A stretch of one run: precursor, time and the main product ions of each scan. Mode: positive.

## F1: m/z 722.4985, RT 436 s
+++ (above 30% of base peak): 719.563, 177.110, 720.440, 382.118, 523.363, 701.515, 189.091, 330.235, 411.274, 238.012.

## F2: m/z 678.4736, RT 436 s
+++ (above 30% of base peak): 678.483, 365.135. ++ (10-30%): 337.104. + (below 10%): 366.138, 675.533, 338.107, 674.530, 367.143, 676.542, 675.374.

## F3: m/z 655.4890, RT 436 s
+++ (above 30% of base peak): 655.497, 285.278, 265.163, 133.086, 338.105. ++ (10-30%): 177.112, 415.253, 309.190, 329.305, 459.282.

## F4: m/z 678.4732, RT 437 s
+++ (above 30% of base peak): 678.483, 365.135, 337.103. ++ (10-30%): 366.138. + (below 10%): 674.530, 675.535, 338.106, 367.140, 335.181, 191.177.

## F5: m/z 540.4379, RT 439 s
+++ (above 30% of base peak): 523.419. ++ (10-30%): 524.421, 327.201, 133.085. + (below 10%): 285.276, 329.304, 177.112, 525.425, 221.138, 241.253.

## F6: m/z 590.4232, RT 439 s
+++ (above 30% of base peak): 590.431. ++ (10-30%): 411.359. + (below 10%): 570.452, 587.381, 284.269, 110.104, 393.341, 229.143, 405.708, 535.380.

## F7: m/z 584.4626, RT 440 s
+++ (above 30% of base peak): 567.444, 568.451. ++ (10-30%): 371.225, 329.306, 133.086, 221.133, 141.161, 177.111, 283.261, 581.443.

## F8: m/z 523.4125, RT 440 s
+++ (above 30% of base peak): 523.417, 133.085, 327.201, 177.111, 221.136, 285.279. ++ (10-30%): 329.303, 265.164, 283.183, 521.339.

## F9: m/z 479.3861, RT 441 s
+++ (above 30% of base peak): 479.392, 283.176, 133.085, 177.111, 285.278, 241.252. ++ (10-30%): 329.304, 239.150, 221.139, 141.162.

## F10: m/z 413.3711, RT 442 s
+++ (above 30% of base peak): 395.364, 413.369, 105.071. ++ (10-30%): 411.358, 213.165, 396.364, 215.179, 247.247, 225.225, 273.264.

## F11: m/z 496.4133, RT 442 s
+++ (above 30% of base peak): 479.394, 496.419. ++ (10-30%): 480.396, 283.175, 133.085, 285.277. + (below 10%): 413.321, 481.398, 414.324, 177.110.

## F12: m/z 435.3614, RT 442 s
+++ (above 30% of base peak): 435.367, 133.086, 239.148, 177.111, 285.276. ++ (10-30%): 197.225, 135.100, 221.139, 241.250, 286.290.

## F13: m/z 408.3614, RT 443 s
+++ (above 30% of base peak): 391.341, 195.122. ++ (10-30%): 392.344, 133.086. + (below 10%): 393.347, 177.111, 196.125, 197.225, 285.285, 183.079.

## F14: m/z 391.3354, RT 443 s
+++ (above 30% of base peak): 133.086, 391.339, 195.121. ++ (10-30%): 177.111, 196.125, 134.086, 127.148, 141.162, 151.097, 251.052.

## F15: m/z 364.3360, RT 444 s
+++ (above 30% of base peak): 151.096, 347.315, 133.085. ++ (10-30%): 348.318. + (below 10%): 152.100, 285.279, 197.228, 349.323, 107.071, 127.149.

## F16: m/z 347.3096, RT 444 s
+++ (above 30% of base peak): 151.095. ++ (10-30%): 133.086, 347.308, 105.037, 152.102. + (below 10%): 197.223, 141.165, 270.153, 121.103, 107.072.

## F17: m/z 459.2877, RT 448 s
+++ (above 30% of base peak): 199.024, 273.096, 329.161, 217.034, 457.348, 125.025. ++ (10-30%): 127.038, 397.301, 440.360, 385.210.

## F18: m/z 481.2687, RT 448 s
+++ (above 30% of base peak): 449.339, 141.115, 466.380, 193.120, 255.085, 171.107, 97.068, 123.077, 444.355, 123.116.

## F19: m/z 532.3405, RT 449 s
+++ (above 30% of base peak): 435.366, 436.372. ++ (10-30%): 452.391, 453.396, 239.152, 529.419. + (below 10%): 514.379, 109.060, 498.490, 139.003.

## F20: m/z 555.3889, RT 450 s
+++ (above 30% of base peak): 309.277, 546.885, 547.383, 310.280. ++ (10-30%): 553.366, 133.085, 549.363, 550.358, 549.864, 553.278.

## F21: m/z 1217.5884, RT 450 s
+++ (above 30% of base peak): 1217.606. + (below 10%): 1213.646, 201.104, 202.118, 255.155, 842.417, 129.052, 273.165, 377.202, 373.882.

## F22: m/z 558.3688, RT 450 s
+++ (above 30% of base peak): 309.278, 555.396, 555.898, 556.402, 547.387. ++ (10-30%): 549.369, 546.887, 310.281, 313.272, 479.393.

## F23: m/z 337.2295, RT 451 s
+++ (above 30% of base peak): 337.234. ++ (10-30%): 335.256, 215.024, 310.680, 121.065, 201.077, 257.246, 261.254, 303.240, 214.121.

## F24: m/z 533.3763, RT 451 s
+++ (above 30% of base peak): 533.384, 309.277, 524.871. ++ (10-30%): 525.375, 527.357, 310.280, 527.853. + (below 10%): 133.086, 435.365, 453.394.

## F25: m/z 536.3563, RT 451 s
+++ (above 30% of base peak): 309.278, 533.384, 533.888. ++ (10-30%): 310.280, 524.873, 534.388, 525.374, 525.879, 527.850, 527.351.

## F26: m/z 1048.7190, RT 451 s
+++ (above 30% of base peak): 309.278, 1048.731. ++ (10-30%): 310.281, 1045.688. + (below 10%): 137.094, 217.128, 1031.709, 458.288, 231.046, 151.107.

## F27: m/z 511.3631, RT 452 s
+++ (above 30% of base peak): 309.278, 511.370, 502.857. ++ (10-30%): 310.280, 503.358, 505.333, 505.847, 504.027, 211.098. + (below 10%): 95.085.

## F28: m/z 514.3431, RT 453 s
+++ (above 30% of base peak): 309.278, 514.347, 511.369. ++ (10-30%): 505.338, 512.366, 505.831, 511.873, 310.282, 503.355, 502.855.

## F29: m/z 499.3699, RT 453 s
+++ (above 30% of base peak): 499.377, 191.180, 189.164, 249.185, 175.149. ++ (10-30%): 217.189, 119.085, 496.326, 105.069, 439.357.

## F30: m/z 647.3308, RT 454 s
+++ (above 30% of base peak): 337.101, 527.392, 239.083, 528.396. ++ (10-30%): 568.391, 142.935, 391.273, 543.379, 366.138, 393.472.

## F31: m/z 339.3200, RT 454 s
+++ (above 30% of base peak): 337.105. ++ (10-30%): 303.302, 304.307. + (below 10%): 105.031, 321.317, 163.074, 323.278, 115.074, 91.055, 238.238.

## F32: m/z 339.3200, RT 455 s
+++ (above 30% of base peak): 337.104. ++ (10-30%): 163.073. + (below 10%): 321.315, 143.110, 153.128, 181.077, 91.055, 199.176, 209.200, 228.094.

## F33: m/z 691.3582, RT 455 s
+++ (above 30% of base peak): 691.364. ++ (10-30%): 571.418. + (below 10%): 689.494, 527.387, 572.420, 391.280, 417.222, 680.969, 590.440, 681.480.

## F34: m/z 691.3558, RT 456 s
+++ (above 30% of base peak): 691.365. ++ (10-30%): 571.418. + (below 10%): 572.426, 337.105, 689.483, 591.432, 239.091, 283.112, 227.124, 391.274.

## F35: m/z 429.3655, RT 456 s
+++ (above 30% of base peak): 429.370, 411.359. ++ (10-30%): 393.351, 412.366, 427.301, 331.256, 427.373, 313.255, 327.274, 345.281.

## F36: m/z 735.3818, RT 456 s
+++ (above 30% of base peak): 615.443, 616.442. ++ (10-30%): 365.130, 634.460, 733.477, 655.496, 635.455, 617.453, 633.446, 631.435.

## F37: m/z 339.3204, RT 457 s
+++ (above 30% of base peak): 337.103. ++ (10-30%): 303.304, 321.315, 181.157, 139.111, 163.076. + (below 10%): 135.118, 177.163, 109.099, 163.147.

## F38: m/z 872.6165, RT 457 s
+++ (above 30% of base peak): 872.629, 309.278. ++ (10-30%): 310.279, 855.597. + (below 10%): 856.602, 107.083, 365.129, 735.382, 736.400, 868.572.

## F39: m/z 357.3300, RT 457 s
+++ (above 30% of base peak): 163.075, 321.313, 303.303, 105.033. ++ (10-30%): 205.193, 177.163, 191.178, 135.116, 171.136, 223.201.

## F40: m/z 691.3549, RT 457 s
+++ (above 30% of base peak): 572.428, 337.104, 571.414, 689.437, 590.432, 521.344, 688.488, 395.281, 469.355, 499.357.

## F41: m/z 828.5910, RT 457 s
+++ (above 30% of base peak): 309.278. ++ (10-30%): 310.282, 811.575. + (below 10%): 812.575, 824.445, 97.100, 281.914, 135.120, 133.084, 161.131.

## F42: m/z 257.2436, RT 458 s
+++ (above 30% of base peak): 257.246. ++ (10-30%): 109.101, 103.074. + (below 10%): 163.073, 117.090, 187.168, 101.060, 219.210, 139.111, 159.140.

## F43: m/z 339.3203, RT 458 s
+++ (above 30% of base peak): 337.103. ++ (10-30%): 257.246. + (below 10%): 331.213, 239.236, 337.236, 303.308, 163.074, 121.100, 153.127, 258.248.

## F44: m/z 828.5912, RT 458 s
+++ (above 30% of base peak): 828.603, 309.278. ++ (10-30%): 310.280, 811.574. + (below 10%): 812.584, 173.154, 825.980, 107.083, 825.565, 826.504.

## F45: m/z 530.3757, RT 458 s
+++ (above 30% of base peak): 453.334, 513.357, 454.337, 495.348. ++ (10-30%): 191.178, 435.322, 514.360, 393.314, 263.161, 227.125.

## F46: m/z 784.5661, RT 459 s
+++ (above 30% of base peak): 309.276. ++ (10-30%): 310.282, 767.550. + (below 10%): 768.563, 265.163, 781.485, 213.110, 295.193, 107.085, 213.044.

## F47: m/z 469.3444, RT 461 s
+++ (above 30% of base peak): 469.351. + (below 10%): 157.087, 213.111, 449.379, 239.233, 239.146, 175.095, 450.383, 95.084, 451.390.

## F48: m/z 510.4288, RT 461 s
+++ (above 30% of base peak): 493.409. ++ (10-30%): 494.414, 283.172, 177.111. + (below 10%): 299.290, 133.084, 507.326, 284.174, 117.092, 495.415.

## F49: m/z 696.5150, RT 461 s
+++ (above 30% of base peak): 309.278, 696.525. ++ (10-30%): 679.500, 310.283, 680.497. + (below 10%): 311.286, 337.108, 694.413, 693.473, 252.131.

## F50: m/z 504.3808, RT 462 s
+++ (above 30% of base peak): 469.350, 213.111, 313.274, 470.356, 231.122. ++ (10-30%): 214.114, 232.127. + (below 10%): 485.363, 471.361, 501.347.

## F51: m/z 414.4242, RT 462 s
+++ (above 30% of base peak): 414.429, 396.418, 397.419. ++ (10-30%): 412.309, 123.117, 317.302. + (below 10%): 161.131, 411.319, 378.400, 213.124.

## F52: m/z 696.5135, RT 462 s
+++ (above 30% of base peak): 309.279. ++ (10-30%): 310.280, 680.503, 679.505, 312.298, 682.507, 309.183. + (below 10%): 163.075, 645.431, 337.100.

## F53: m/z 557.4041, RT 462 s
+++ (above 30% of base peak): 549.396, 227.170, 548.904, 177.110, 223.064, 313.267, 397.307, 226.048, 371.097, 301.171.

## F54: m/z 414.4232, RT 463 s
+++ (above 30% of base peak): 414.428, 396.419. ++ (10-30%): 397.420, 317.305, 412.361, 107.071, 353.390, 239.231. + (below 10%): 411.313, 187.027.

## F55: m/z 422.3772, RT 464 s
+++ (above 30% of base peak): 405.356, 195.122, 406.361. + (below 10%): 196.126, 133.084, 177.113, 407.364, 343.326, 189.127, 151.093.

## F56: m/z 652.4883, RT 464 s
+++ (above 30% of base peak): 337.104, 309.278. ++ (10-30%): 310.282, 338.109, 635.471, 636.482, 227.131, 117.071. + (below 10%): 637.422, 151.077.

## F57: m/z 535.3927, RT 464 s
+++ (above 30% of base peak): 535.399, 526.887. ++ (10-30%): 527.383, 133.086, 529.364, 527.883, 529.868, 221.135, 425.320, 102.071.

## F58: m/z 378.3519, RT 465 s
+++ (above 30% of base peak): 151.096, 361.331, 133.084. ++ (10-30%): 152.100, 362.331, 337.101, 339.285, 339.184. + (below 10%): 141.162, 179.106.

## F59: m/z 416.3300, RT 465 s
+++ (above 30% of base peak): 125.058, 143.070, 399.308, 396.419, 414.430, 381.299, 239.234, 382.299, 400.313. ++ (10-30%): 97.064.

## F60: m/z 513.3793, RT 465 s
+++ (above 30% of base peak): 504.874, 481.350, 507.355, 505.379, 243.119, 511.385. ++ (10-30%): 511.347, 133.086, 225.114, 499.363.

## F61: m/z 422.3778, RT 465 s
+++ (above 30% of base peak): 405.355, 133.085, 195.120, 177.111, 171.140. ++ (10-30%): 339.181, 375.327, 251.048, 406.357, 179.108.

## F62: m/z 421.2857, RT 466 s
+++ (above 30% of base peak): 421.291. + (below 10%): 383.326, 195.120, 365.320, 157.101, 385.334, 405.355, 342.177, 171.140, 110.100.

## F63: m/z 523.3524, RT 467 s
+++ (above 30% of base peak): 523.359, 309.279. ++ (10-30%): 521.342, 310.281, 504.398. + (below 10%): 311.282, 133.086, 315.275, 283.174, 520.380.

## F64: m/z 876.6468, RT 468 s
+++ (above 30% of base peak): 859.635, 133.084, 860.645, 174.144, 314.314, 505.501, 861.626, 117.088, 309.188, 589.318.

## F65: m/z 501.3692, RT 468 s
+++ (above 30% of base peak): 227.127, 313.273, 245.138, 483.366. ++ (10-30%): 314.278, 484.370, 246.141, 228.134, 125.095, 107.084.

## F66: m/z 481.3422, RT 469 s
+++ (above 30% of base peak): 227.129, 429.367, 463.352, 92.063, 383.301, 478.315. ++ (10-30%): 125.097, 133.100, 442.345, 443.352.

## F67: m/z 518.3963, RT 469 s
+++ (above 30% of base peak): 483.362, 227.128, 245.137, 313.272, 481.351, 243.120, 482.355. ++ (10-30%): 484.369, 125.096, 228.127.

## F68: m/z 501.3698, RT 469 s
+++ (above 30% of base peak): 227.127, 245.138, 313.272, 483.366, 481.352, 482.361. ++ (10-30%): 484.369, 125.094, 243.123, 314.276.

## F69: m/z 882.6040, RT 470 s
+++ (above 30% of base peak): 878.671, 879.676, 337.098, 197.139, 274.220, 147.084, 149.104, 343.159, 521.331, 229.161.

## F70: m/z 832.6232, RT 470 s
+++ (above 30% of base peak): 815.605, 816.614, 133.084. ++ (10-30%): 309.190, 523.359, 177.113, 337.104, 313.307, 817.604, 362.195.

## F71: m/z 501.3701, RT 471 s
+++ (above 30% of base peak): 483.367, 227.127, 313.273, 245.137, 484.370. ++ (10-30%): 314.277, 228.127. + (below 10%): 125.095, 189.109, 485.376.

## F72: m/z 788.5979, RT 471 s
+++ (above 30% of base peak): 771.580, 772.584. ++ (10-30%): 133.085, 177.112, 313.309, 365.135, 265.166, 773.597. + (below 10%): 357.334, 547.329.

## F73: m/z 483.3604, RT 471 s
+++ (above 30% of base peak): 483.367. + (below 10%): 189.113, 227.124, 481.344, 171.102, 125.094, 435.370, 480.382, 141.115, 441.321.

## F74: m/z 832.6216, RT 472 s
+++ (above 30% of base peak): 832.631. ++ (10-30%): 815.595. + (below 10%): 107.086, 365.136, 816.609, 763.525, 829.555, 213.139, 133.080, 502.290.

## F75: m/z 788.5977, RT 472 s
+++ (above 30% of base peak): 771.583, 772.582. ++ (10-30%): 133.083, 449.325, 177.110, 365.133, 309.193, 358.335, 357.335, 184.074.

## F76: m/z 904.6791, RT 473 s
+++ (above 30% of base peak): 904.690. ++ (10-30%): 173.151. + (below 10%): 231.198, 115.111, 363.324, 495.349, 887.674, 178.136, 901.642, 245.151.

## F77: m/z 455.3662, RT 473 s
+++ (above 30% of base peak): 455.371, 361.329. ++ (10-30%): 199.130, 109.099, 239.235, 151.098. + (below 10%): 119.084, 133.085, 91.051, 313.271.

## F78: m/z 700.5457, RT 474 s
+++ (above 30% of base peak): 700.556. ++ (10-30%): 683.526. + (below 10%): 684.527, 133.085, 459.279, 357.332, 313.312, 177.112, 265.159, 337.104.

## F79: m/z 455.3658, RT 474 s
+++ (above 30% of base peak): 455.370, 361.330. ++ (10-30%): 151.095, 173.154, 362.330, 199.132, 313.269. + (below 10%): 299.292, 121.100, 129.093.

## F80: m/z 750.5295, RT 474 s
+++ (above 30% of base peak): 750.538. ++ (10-30%): 746.587. + (below 10%): 747.589, 337.096, 141.116, 631.475, 748.539, 729.561, 123.116, 748.589.

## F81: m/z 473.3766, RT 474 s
+++ (above 30% of base peak): 455.370, 217.142. ++ (10-30%): 313.271, 456.377, 277.145. + (below 10%): 413.375, 457.263, 457.389, 118.075, 159.116.

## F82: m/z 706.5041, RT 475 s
+++ (above 30% of base peak): 365.134. ++ (10-30%): 366.138, 702.562, 703.561. + (below 10%): 686.542, 367.141, 413.218, 685.549, 689.532, 704.558.

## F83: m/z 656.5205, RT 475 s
+++ (above 30% of base peak): 639.504, 640.508. ++ (10-30%): 641.509, 177.112, 313.310, 357.333, 133.086, 353.217, 221.135, 415.253.

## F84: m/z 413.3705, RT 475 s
+++ (above 30% of base peak): 411.361, 413.376, 395.366, 396.367. ++ (10-30%): 145.102. + (below 10%): 159.119, 109.102, 117.069, 285.252, 185.130.

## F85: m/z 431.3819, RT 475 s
+++ (above 30% of base peak): 413.378. ++ (10-30%): 414.381, 395.366, 396.372, 431.388. + (below 10%): 147.120, 121.062, 201.163, 175.147, 107.084.

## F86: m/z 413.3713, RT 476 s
+++ (above 30% of base peak): 411.360, 413.377, 395.365. ++ (10-30%): 396.367, 161.129, 159.118, 131.083, 147.120, 261.259, 117.068.

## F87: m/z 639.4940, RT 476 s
+++ (above 30% of base peak): 639.502, 133.086, 313.308. ++ (10-30%): 357.334, 177.113, 314.312, 358.344, 371.224, 265.161, 117.090.

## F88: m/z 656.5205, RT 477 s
+++ (above 30% of base peak): 656.530. ++ (10-30%): 639.503. + (below 10%): 640.504, 415.251, 221.137, 313.310, 177.112, 133.085, 641.510, 357.335.

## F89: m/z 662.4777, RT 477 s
+++ (above 30% of base peak): 662.487. ++ (10-30%): 658.530, 175.134. + (below 10%): 659.444, 215.141, 541.399, 641.514, 333.298, 117.090, 146.109.

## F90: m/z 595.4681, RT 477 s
+++ (above 30% of base peak): 595.474, 177.112, 133.086, 371.227. ++ (10-30%): 313.311, 357.333, 265.163, 221.137, 515.383, 279.231.

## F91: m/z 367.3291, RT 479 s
+++ (above 30% of base peak): 365.135. ++ (10-30%): 367.333. + (below 10%): 145.102, 133.100, 243.096, 95.085, 219.206, 159.116, 287.227, 128.060.

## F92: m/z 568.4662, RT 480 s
+++ (above 30% of base peak): 551.451, 552.453. ++ (10-30%): 327.201, 133.086, 357.339, 553.456, 328.206, 269.282. + (below 10%): 313.304, 221.141.

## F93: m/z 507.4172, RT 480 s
+++ (above 30% of base peak): 427.339, 507.423, 283.174, 133.085, 313.308. ++ (10-30%): 428.341, 177.113, 505.354, 314.308, 195.123.

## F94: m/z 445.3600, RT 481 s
+++ (above 30% of base peak): 427.354, 413.341, 428.361, 149.133, 429.370. ++ (10-30%): 407.329, 287.202, 121.099, 426.344, 430.376.

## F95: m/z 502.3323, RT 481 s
+++ (above 30% of base peak): 405.358. ++ (10-30%): 406.357, 195.124. + (below 10%): 422.384, 465.382, 299.292, 500.378, 133.084, 195.067, 321.280.

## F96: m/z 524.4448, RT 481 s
+++ (above 30% of base peak): 507.424, 524.451, 508.426. ++ (10-30%): 283.174, 177.111, 133.086. + (below 10%): 313.307, 221.137, 509.428, 225.254.

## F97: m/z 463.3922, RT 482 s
+++ (above 30% of base peak): 133.086, 463.399, 239.148. ++ (10-30%): 177.110, 313.309, 240.150. + (below 10%): 195.120, 357.332, 225.257, 151.092.

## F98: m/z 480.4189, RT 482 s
+++ (above 30% of base peak): 463.399. ++ (10-30%): 464.403, 239.148, 133.086, 177.111. + (below 10%): 465.405, 480.424, 313.310, 357.333, 269.282.

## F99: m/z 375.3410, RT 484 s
+++ (above 30% of base peak): 151.096, 133.085. ++ (10-30%): 113.130, 163.073, 127.146, 169.191, 152.098, 155.178. + (below 10%): 361.325, 139.147.

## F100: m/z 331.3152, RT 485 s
+++ (above 30% of base peak): 149.060, 107.069. ++ (10-30%): 105.035, 150.062. + (below 10%): 155.179, 251.132, 308.902, 151.065, 225.253, 237.047.

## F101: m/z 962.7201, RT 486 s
+++ (above 30% of base peak): 962.734. ++ (10-30%): 173.153, 289.234. + (below 10%): 505.346, 945.716, 233.169, 321.204, 946.722, 189.118, 231.195.

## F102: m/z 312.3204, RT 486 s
+++ (above 30% of base peak): 149.059. ++ (10-30%): 105.034, 310.302, 92.059, 241.074, 291.210, 301.822, 156.111, 213.188, 242.282.

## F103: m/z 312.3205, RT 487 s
+++ (above 30% of base peak): 312.325. ++ (10-30%): 149.059. + (below 10%): 291.712, 107.968, 202.096, 247.165, 300.714, 121.102, 129.971, 271.160.

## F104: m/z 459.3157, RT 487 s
+++ (above 30% of base peak): 459.322. ++ (10-30%): 427.359, 164.076, 456.352, 445.369, 423.347. + (below 10%): 415.355, 429.274, 133.104, 123.113.

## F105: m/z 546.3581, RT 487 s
+++ (above 30% of base peak): 449.384, 466.410, 450.389. ++ (10-30%): 239.150. + (below 10%): 133.084, 467.415, 144.093, 543.397, 287.156, 269.947.

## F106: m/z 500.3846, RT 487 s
+++ (above 30% of base peak): 209.116, 465.354, 483.367, 167.104, 459.320. ++ (10-30%): 227.124, 484.366, 460.326, 210.119, 121.065.

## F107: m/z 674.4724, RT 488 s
+++ (above 30% of base peak): 383.207, 401.217, 639.446, 227.126, 483.365, 365.133, 213.112. ++ (10-30%): 469.347, 402.222, 640.449.

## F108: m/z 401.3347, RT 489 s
+++ (above 30% of base peak): 291.269, 133.099, 121.102. ++ (10-30%): 135.116, 399.310, 123.114, 292.270, 147.116, 383.327, 145.098.

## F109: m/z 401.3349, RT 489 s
+++ (above 30% of base peak): 401.341. ++ (10-30%): 291.267. + (below 10%): 292.270, 105.069, 383.325, 159.116, 106.072, 199.145, 107.083, 384.338.

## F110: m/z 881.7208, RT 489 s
+++ (above 30% of base peak): 441.373. ++ (10-30%): 442.375, 878.572, 481.324, 877.662, 496.335, 540.400, 877.575, 197.125, 442.308.

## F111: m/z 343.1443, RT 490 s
+++ (above 30% of base peak): 163.074, 105.032. ++ (10-30%): 164.078. + (below 10%): 137.131, 307.280, 287.281, 257.080, 106.035, 145.066, 341.229.

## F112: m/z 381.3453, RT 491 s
+++ (above 30% of base peak): 381.349. ++ (10-30%): 145.101, 241.196, 105.069, 187.148, 133.101, 131.087, 275.272. + (below 10%): 175.147, 157.099.

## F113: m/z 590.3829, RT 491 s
+++ (above 30% of base peak): 510.436, 493.410, 511.441, 494.411, 512.445. ++ (10-30%): 313.254, 330.265, 588.448, 570.559, 297.248.

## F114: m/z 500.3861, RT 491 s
+++ (above 30% of base peak): 465.355, 466.361. ++ (10-30%): 467.357, 209.113, 227.126. + (below 10%): 105.069, 191.104, 309.277, 229.147, 125.061.

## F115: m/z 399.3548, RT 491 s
+++ (above 30% of base peak): 399.360, 381.349, 382.355, 397.341. ++ (10-30%): 131.083, 159.115, 383.332, 173.133, 177.129, 273.220.

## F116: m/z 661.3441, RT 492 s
+++ (above 30% of base peak): 541.409, 659.475, 542.410, 309.278, 239.089, 467.377, 507.406. ++ (10-30%): 313.273, 650.968, 177.113.

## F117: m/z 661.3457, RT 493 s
+++ (above 30% of base peak): 661.356. ++ (10-30%): 541.403, 542.405, 659.481. + (below 10%): 239.084, 142.938, 543.423, 582.495, 133.087, 358.275.

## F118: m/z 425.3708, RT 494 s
+++ (above 30% of base peak): 407.365, 219.211, 245.226, 205.191, 285.257, 408.367, 119.085, 189.163, 191.180, 105.069.

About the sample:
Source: Homo sapiens
Mass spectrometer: maXis
Preparation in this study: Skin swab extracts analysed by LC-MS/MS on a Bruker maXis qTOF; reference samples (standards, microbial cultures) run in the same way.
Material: skin swab
Dataset: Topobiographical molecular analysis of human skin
